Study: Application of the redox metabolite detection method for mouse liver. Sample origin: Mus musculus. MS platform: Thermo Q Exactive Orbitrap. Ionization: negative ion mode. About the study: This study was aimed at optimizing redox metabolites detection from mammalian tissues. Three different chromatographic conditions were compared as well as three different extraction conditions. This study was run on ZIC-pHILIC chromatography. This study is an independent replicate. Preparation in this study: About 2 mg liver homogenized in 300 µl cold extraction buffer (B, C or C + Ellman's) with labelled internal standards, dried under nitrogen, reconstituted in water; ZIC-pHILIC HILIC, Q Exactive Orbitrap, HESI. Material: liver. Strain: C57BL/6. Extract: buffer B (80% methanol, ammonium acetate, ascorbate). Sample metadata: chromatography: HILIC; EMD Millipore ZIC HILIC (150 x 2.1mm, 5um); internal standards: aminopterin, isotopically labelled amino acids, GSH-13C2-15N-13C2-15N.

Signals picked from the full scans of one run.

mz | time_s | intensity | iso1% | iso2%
131.036 | 5 | 2.1e6 | - | -
155.036 | 5 | 2.8e5 | - | -
141.021 | 8 | 1.5e5 | - | -
107.025 | 9 | 1.0e6 | 6 | -
146.036 | 9 | 2.8e5 | - | -
248.973 | 9 | 1.8e5 | - | -
145.052 | 11 | 2.4e5 | - | -
132.020 | 11 | 2.1e5 | - | -
170.047 | 11 | 1.5e5 | - | -
93.009 | 21 | 3.7e5 | - | -
137.941 | 43 | 1.3e6 | - | -
139.938 | 52 | 1.9e5 | - | -
135.945 | 53 | 3.3e6 | 4 | -
94.981 | 77 | 2.5e6 | - | -
135.971 | 101 | 8.1e5 | - | -
116.929 | 101 | 5.9e5 | - | -
747.522 | 104 | 7.7e5 | 52 | 14
819.523 | 104 | 3.9e5 | 55 | 22
465.305 | 104 | 3.4e5 | 27 | -
865.509 | 104 | 3.2e5 | 58 | -
773.539 | 104 | 3.1e5 | 55 | 17
416.762 | 104 | 2.2e5 | 41 | -
771.524 | 104 | 1.9e5 | 56 | -
885.556 | 106 | 2.6e6 | 50 | 20
857.525 | 106 | 8.8e5 | 48 | -
810.534 | 106 | 7.6e5 | 52 | 16
834.533 | 106 | 7.6e5 | 46 | 19
883.540 | 106 | 4.4e5 | 47 | -
806.503 | 106 | 4.0e5 | 51 | -
782.503 | 106 | 3.4e5 | 51 | 18
745.507 | 106 | 3.4e5 | 46 | -
833.523 | 106 | 3.2e5 | - | -
817.508 | 106 | 2.4e5 | 56 | -
404.762 | 106 | 2.3e5 | 48 | -
627.502 | 107 | 2.0e5 | 45 | 13
763.517 | 107 | 7.0e5 | - | -
764.528 | 107 | 5.9e5 | 42 | -
788.526 | 107 | 3.0e5 | 47 | -
298.943 | 110 | 2.0e6 | 4 | 5
762.514 | 110 | 1.4e6 | - | -
311.169 | 110 | 9.0e5 | 18 | 5
265.148 | 110 | 7.8e5 | 13 | 4
738.512 | 110 | 6.4e5 | 41 | 24
327.233 | 110 | 3.3e5 | 21 | -
303.233 | 110 | 2.6e5 | 26 | -
892.576 | 110 | 2.5e5 | 54 | -
894.592 | 110 | 2.4e5 | 51 | -
736.496 | 110 | 1.5e5 | 48 | -
297.153 | 112 | 2.8e5 | 22 | -
866.561 | 112 | 2.0e6 | 49 | -
842.562 | 112 | 2.0e6 | 51 | -
279.233 | 112 | 1.1e6 | 19 | -
766.545 | 112 | 4.9e5 | 49 | 16
870.592 | 112 | 4.8e5 | 47 | 25
840.546 | 112 | 2.9e5 | 40 | -
714.512 | 112 | 2.1e5 | 45 | -
114.936 | 112 | 1.7e5 | - | -
822.582 | 112 | 1.6e5 | - | -
792.545 | 113 | 2.1e5 | 44 | -
818.560 | 115 | 3.3e6 | 50 | -
374.246 | 115 | 1.1e6 | 23 | 3
846.593 | 115 | 6.7e5 | 50 | 18
816.544 | 115 | 3.7e5 | 51 | -
845.581 | 115 | 3.7e5 | - | -
137.941 | 118 | 8.9e5 | - | -
239.060 | 118 | 2.0e5 | - | -
619.292 | 119 | 3.4e5 | 38 | 17
599.321 | 120 | 6.3e5 | 31 | 9
500.279 | 121 | 2.1e5 | 26 | -
480.310 | 122 | 4.6e5 | 26 | 4
524.278 | 122 | 2.0e5 | 25 | -
185.155 | 124 | 4.2e5 | 11 | -
478.295 | 125 | 3.1e5 | 28 | -
230.997 | 125 | 8.3e5 | 8 | 4
585.362 | 125 | 3.8e5 | 21 | 6
201.023 | 125 | 3.6e5 | - | -
583.346 | 125 | 1.6e5 | - | -
321.044 | 127 | 8.8e5 | 17 | 4
512.269 | 127 | 3.7e5 | 30 | -
604.327 | 127 | 1.5e5 | - | -
584.358 | 128 | 1.2e6 | - | -
498.290 | 128 | 1.1e6 | 30 | 4
452.279 | 128 | 6.4e5 | 28 | 5
582.343 | 128 | 4.8e5 | - | -
171.139 | 128 | 9.6e6 | 11 | -
556.327 | 128 | 3.6e6 | 29 | 6
137.941 | 128 | 1.0e6 | - | -
409.237 | 128 | 7.9e5 | 22 | 4
165.041 | 128 | 6.6e5 | - | -
580.327 | 128 | 4.7e5 | 30 | -
437.268 | 128 | 2.5e5 | - | -
435.252 | 128 | 2.1e5 | 27 | -
242.176 | 134 | 2.9e5 | 16 | -
361.203 | 134 | 1.9e5 | 22 | -
114.936 | 136 | 1.7e5 | - | -
94.981 | 137 | 2.7e6 | - | -
514.285 | 137 | 1.8e6 | 31 | 3
137.941 | 137 | 9.5e5 | 4 | -
187.007 | 137 | 2.1e5 | - | -
207.058 | 137 | 1.6e5 | 20 | 29
129.092 | 139 | 5.2e5 | 10 | -
153.019 | 139 | 2.0e5 | - | -
398.102 | 139 | 1.7e5 | 16 | 24
215.020 | 140 | 6.2e5 | 10 | -
89.024 | 140 | 3.5e5 | - | -
228.015 | 140 | 1.7e5 | - | -
207.012 | 143 | 1.7e5 | - | -
172.098 | 145 | 1.0e6 | - | -
115.077 | 146 | 1.8e6 | 5 | -
428.112 | 146 | 5.2e5 | 24 | 32
254.698 | 146 | 2.2e5 | 29 | -
309.102 | 146 | 2.0e5 | 8 | -
414.097 | 146 | 1.8e5 | 21 | 31
236.093 | 147 | 2.5e5 | 13 | -
202.109 | 148 | 4.1e5 | - | -
237.125 | 148 | 2.7e5 | 12 | -
412.118 | 148 | 2.6e5 | 19 | 29
206.082 | 148 | 2.4e5 | - | -
240.052 | 148 | 2.4e5 | 11 | -
201.041 | 148 | 2.1e5 | - | -
172.992 | 152 | 7.0e5 | 7 | -
91.022 | 155 | 6.3e5 | - | -
185.009 | 159 | 7.9e5 | 8 | -
114.936 | 161 | 1.8e5 | - | -
101.024 | 162 | 3.5e5 | - | -
158.082 | 164 | 2.5e5 | - | -
256.046 | 164 | 1.7e5 | 10 | -
91.022 | 168 | 6.9e5 | - | -
137.941 | 171 | 7.4e5 | 4 | -
188.986 | 171 | 3.7e5 | 6 | -
91.022 | 173 | 6.4e5 | - | -
101.061 | 173 | 2.6e5 | - | -
94.981 | 174 | 2.7e6 | - | -
246.992 | 174 | 1.5e5 | - | -
157.014 | 180 | 6.9e6 | 7 | 1
114.936 | 180 | 1.6e5 | - | -
105.019 | 182 | 2.5e5 | - | -
174.041 | 185 | 2.1e5 | - | -
121.030 | 186 | 4.8e5 | - | -
114.936 | 188 | 1.5e5 | - | -
129.019 | 188 | 1.5e5 | - | -
152.983 | 191 | 2.9e5 | 9 | -
117.056 | 191 | 2.5e5 | - | -
215.020 | 192 | 8.3e5 | 9 | -
121.041 | 192 | 7.0e5 | 7 | -
111.009 | 194 | 2.5e5 | - | -
187.025 | 195 | 1.8e6 | 7 | 1
144.067 | 197 | 8.6e5 | 8 | -
137.941 | 200 | 5.8e5 | 4 | -
134.047 | 201 | 7.7e5 | 5 | -
135.971 | 201 | 7.3e5 | 2 | -
91.022 | 203 | 6.3e5 | - | -
183.066 | 203 | 2.4e5 | - | -
89.024 | 206 | 4.0e5 | - | -
87.045 | 207 | 4.4e5 | - | -
137.941 | 209 | 5.9e5 | - | -
94.981 | 211 | 2.8e6 | - | -
76.970 | 212 | 2.7e5 | - | -
137.941 | 215 | 5.9e5 | - | -
135.030 | 215 | 2.6e5 | - | -
185.018 | 218 | 1.7e5 | - | -
94.981 | 220 | 3.0e6 | - | -
185.009 | 221 | 2.6e7 | 8 | 1
152.983 | 221 | 5.8e5 | 6 | -
124.988 | 221 | 5.7e5 | 6 | -
91.022 | 223 | 6.3e5 | - | -
185.001 | 223 | 1.9e5 | - | -
114.936 | 226 | 1.5e5 | - | -
76.970 | 227 | 2.7e5 | - | -
121.030 | 230 | 3.6e5 | - | -
75.009 | 236 | 1.2e6 | - | -
175.025 | 236 | 3.0e5 | - | -
134.047 | 238 | 4.7e5 | - | -
95.980 | 238 | 1.7e5 | - | -
135.971 | 239 | 7.5e5 | 2 | -
103.040 | 239 | 6.4e5 | 5 | -
114.936 | 241 | 1.5e5 | - | -
75.009 | 242 | 1.7e6 | 3 | -
103.004 | 242 | 7.5e5 | 3 | -
134.047 | 250 | 8.2e5 | 6 | -
114.936 | 250 | 1.7e5 | - | -
135.971 | 251 | 9.5e5 | - | -
89.024 | 253 | 5.7e5 | - | -
72.993 | 253 | 1.6e5 | - | -
135.945 | 257 | 1.2e6 | - | -
114.936 | 257 | 1.5e5 | - | -
218.103 | 259 | 3.7e5 | 12 | -
117.019 | 259 | 2.8e5 | - | -
94.981 | 262 | 3.1e6 | - | -
121.030 | 262 | 3.5e5 | - | -
91.022 | 263 | 5.8e5 | - | -
166.018 | 263 | 3.0e5 | - | -
115.076 | 268 | 4.2e5 | - | -
137.941 | 269 | 4.2e5 | - | -
166.018 | 271 | 6.7e5 | - | -
91.022 | 274 | 5.9e5 | - | -
137.941 | 274 | 4.0e5 | - | -
129.019 | 277 | 1.6e5 | - | -
94.981 | 278 | 3.1e6 | - | -
91.022 | 278 | 5.5e5 | - | -
